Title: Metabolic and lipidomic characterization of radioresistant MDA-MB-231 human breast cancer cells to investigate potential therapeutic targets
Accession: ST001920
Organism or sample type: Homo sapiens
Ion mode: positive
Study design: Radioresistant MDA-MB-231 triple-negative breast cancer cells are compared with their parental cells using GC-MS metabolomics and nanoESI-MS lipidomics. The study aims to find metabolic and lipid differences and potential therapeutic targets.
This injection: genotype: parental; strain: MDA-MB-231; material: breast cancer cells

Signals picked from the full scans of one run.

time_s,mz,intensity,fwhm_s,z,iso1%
21,612.1,2.3e4,4,-,-
21,1072.2,1.7e4,7,1,107
21,791.1,1.7e4,5,-,-
21,943.9,1.7e4,5,-,-
21,631.3,1.7e4,1,-,-
21,675.9,1.6e4,4,-,-
21,1168.7,1.6e4,2,-,-
21,629.3,1.6e4,1,-,-
21,795.6,2.1e4,11,-,-
21,1168.4,1.8e4,4,-,-
21,798.5,2.3e4,3,-,-
21,776.4,2.0e4,6,-,-
21,985.5,1.9e4,1,-,-
21,1088.6,1.6e4,1,-,-
21,702.5,1.6e4,3,-,-
21,523.1,1.6e4,2,-,-
21,600.7,1.6e4,3,-,-
21,746.6,3.0e4,3,-,-
21,817.9,2.9e4,3,-,-
21,759.7,2.9e4,4,-,-
21,1014.4,2.5e4,7,-,-
21,794.4,1.9e4,6,-,-
21,825.0,1.7e4,21,-,-
21,824.3,1.6e4,3,-,-
21,609.0,3.3e4,7,-,-
21,777.5,2.2e4,1,1,69
21,810.6,2.2e4,10,-,-
22,1009.3,3.4e4,7,-,-
22,624.7,2.5e4,2,-,-
22,1036.1,2.1e4,9,-,-
22,687.1,2.0e4,7,-,-
22,718.5,2.9e4,4,-,-
22,808.4,2.4e4,9,-,-
22,1044.9,1.8e4,2,-,-
22,581.6,1.6e4,1,-,-
22,616.7,2.5e4,2,-,-
22,585.1,2.0e4,5,-,-
22,584.8,2.0e4,1,-,-
22,599.1,1.7e4,4,-,-
22,807.7,1.6e4,1,-,-
22,795.0,1.7e4,1,-,-
22,838.5,1.6e4,3,-,-
22,748.6,1.9e4,6,-,-
22,684.1,1.9e4,5,-,-
22,1043.9,1.8e4,1,-,-
22,706.4,2.2e4,5,-,-
22,719.7,2.1e4,3,-,-
22,797.3,1.8e4,3,-,-
22,676.9,1.7e4,7,-,-
22,686.1,1.6e4,4,-,-
22,1055.7,1.6e4,2,-,-
22,615.0,2.4e4,3,-,-
22,986.5,1.9e4,1,-,-
22,1056.8,1.8e4,3,-,-
22,744.4,1.7e4,6,-,-
22,766.4,1.7e4,4,-,-
22,598.5,1.6e4,3,-,-
23,1041.3,2.3e4,1,-,-
23,577.5,1.8e4,4,-,-
23,1037.8,1.6e4,3,1,67
23,1103.9,2.5e4,1,1,52
23,821.3,2.2e4,4,-,-
23,799.0,2.1e4,5,-,-
23,537.1,2.0e4,9,-,-
23,622.8,1.8e4,9,-,-
23,1043.7,1.8e4,12,-,-
23,639.1,1.7e4,7,-,-
23,735.5,1.7e4,4,-,-
23,808.7,2.3e4,7,-,-
23,612.9,2.1e4,8,-,-
23,703.5,2.1e4,5,-,-
23,789.9,3.2e4,8,-,-
23,833.7,1.9e4,1,-,-
23,957.8,1.8e4,1,-,-
23,1169.2,1.7e4,9,-,-
23,793.7,1.6e4,1,-,-
23,1073.2,2.0e4,1,1,40
23,641.4,1.8e4,2,-,-
23,797.9,1.8e4,11,-,-
23,614.6,1.7e4,5,-,-
23,812.5,1.6e4,2,-,-
23,1015.2,1.6e4,2,-,-
23,591.0,1.6e4,8,-,-
23,1055.2,1.9e4,5,1,73
23,769.4,1.7e4,8,-,-
23,1042.0,1.6e4,2,-,-
23,593.4,2.5e4,4,-,-
23,562.6,2.4e4,1,-,-
23,1170.1,2.3e4,1,-,-
23,824.1,2.2e4,3,-,-
23,985.5,2.1e4,7,-,-
23,617.1,1.9e4,3,-,-
23,821.8,1.9e4,3,-,-
23,734.6,2.8e4,4,-,-
23,1087.7,2.2e4,2,-,-
23,611.9,2.1e4,6,-,-
23,730.6,2.1e4,7,-,-
23,1035.7,1.9e4,5,-,-
23,597.1,1.7e4,6,-,-
23,833.4,1.6e4,6,-,-
23,480.6,1.6e4,8,-,-
24,1009.4,3.4e4,5,-,-
24,579.1,2.8e4,7,-,-
24,592.4,2.6e4,3,-,-
24,794.4,2.0e4,7,-,-
24,944.2,1.8e4,4,-,-
24,592.0,1.7e4,2,-,-
24,782.5,2.9e4,2,-,-
24,789.7,2.6e4,9,-,-
24,720.0,2.3e4,2,-,-
24,687.2,2.2e4,5,-,-
24,564.0,1.9e4,6,-,-
24,731.3,1.6e4,3,-,-
24,576.6,2.5e4,2,-,-
24,1034.1,1.8e4,3,-,-
24,815.8,1.8e4,3,-,-
24,628.6,1.6e4,1,-,-
24,826.1,1.6e4,1,-,-
24,817.8,2.7e4,7,-,-
24,706.5,2.3e4,9,-,-
24,610.5,2.2e4,1,-,-
24,562.7,2.1e4,1,-,-
24,579.7,1.8e4,5,-,-
24,677.2,1.8e4,5,1,61
24,792.6,1.7e4,2,-,-
24,825.2,1.6e4,4,-,-
24,816.2,2.9e4,8,-,-
24,746.6,2.8e4,2,-,-
24,811.5,1.7e4,3,-,-
24,671.2,1.6e4,2,-,-
24,742.5,2.1e4,3,-,-
24,614.7,1.9e4,6,-,-
24,895.0,1.8e4,8,-,-
24,1042.7,1.6e4,21,-,-
24,624.7,2.2e4,6,-,-
24,607.2,1.8e4,9,-,-
24,565.3,1.7e4,6,-,-
24,1060.3,1.7e4,2,-,-
24,627.8,1.6e4,3,-,-
24,806.4,1.6e4,5,-,-
24,783.5,2.3e4,6,-,-
24,598.6,1.8e4,3,-,-
24,1064.5,1.7e4,1,-,-
24,1033.6,1.6e4,6,1,97
25,508.7,2.3e4,2,-,-
25,1037.6,2.0e4,9,-,-
25,754.5,2.0e4,6,-,-
25,704.5,1.9e4,12,1,54
25,686.5,1.9e4,1,-,-
25,612.6,1.8e4,3,-,-
25,835.2,2.2e4,12,1,81
25,704.4,2.1e4,4,1,49
25,894.7,1.6e4,3,-,-
25,599.0,1.6e4,1,-,-
25,800.2,3.1e4,2,-,-
25,532.2,2.6e4,7,-,-
25,576.5,2.5e4,2,-,-
25,815.1,2.4e4,7,-,-
25,1014.7,2.1e4,1,1,82
25,813.6,1.9e4,7,-,-
25,989.5,1.9e4,2,-,-
25,804.6,3.5e4,3,-,-
25,798.4,1.8e4,5,-,-
25,825.4,2.6e4,4,-,-
25,576.9,2.4e4,6,-,-
25,721.4,2.2e4,7,-,-
25,1031.0,1.9e4,1,-,-
25,775.4,1.9e4,2,-,-
25,624.0,1.8e4,1,-,-
25,985.1,1.7e4,4,-,-
25,808.2,1.6e4,4,-,-
25,768.6,2.6e4,2,-,-
25,815.2,2.1e4,2,-,-
25,585.4,1.8e4,4,-,-
25,735.5,1.8e4,6,-,-
25,1039.2,1.8e4,3,-,-
25,1044.0,1.7e4,2,-,-
25,746.5,3.4e4,7,-,-
25,721.6,2.2e4,2,-,-
25,796.7,2.1e4,20,-,-
25,626.9,2.1e4,14,-,-
25,987.5,1.9e4,2,-,-
25,703.2,1.9e4,1,-,-
25,897.6,1.8e4,4,-,-
25,776.1,1.7e4,6,-,-
25,609.1,2.8e4,3,-,-
25,578.3,2.6e4,3,-,-
25,822.6,2.0e4,10,-,-
25,641.9,1.8e4,4,-,-
25,824.4,1.7e4,2,-,-
25,809.6,1.7e4,6,-,-
25,820.8,1.6e4,1,-,-
25,833.5,1.6e4,3,-,-
26,795.8,1.8e4,9,-,-
26,670.9,1.8e4,5,-,-
26,797.3,1.7e4,2,-,-
26,785.5,3.5e4,8,-,-
26,791.1,1.9e4,9,-,-
26,792.3,2.5e4,3,-,-
26,895.5,2.4e4,7,-,-
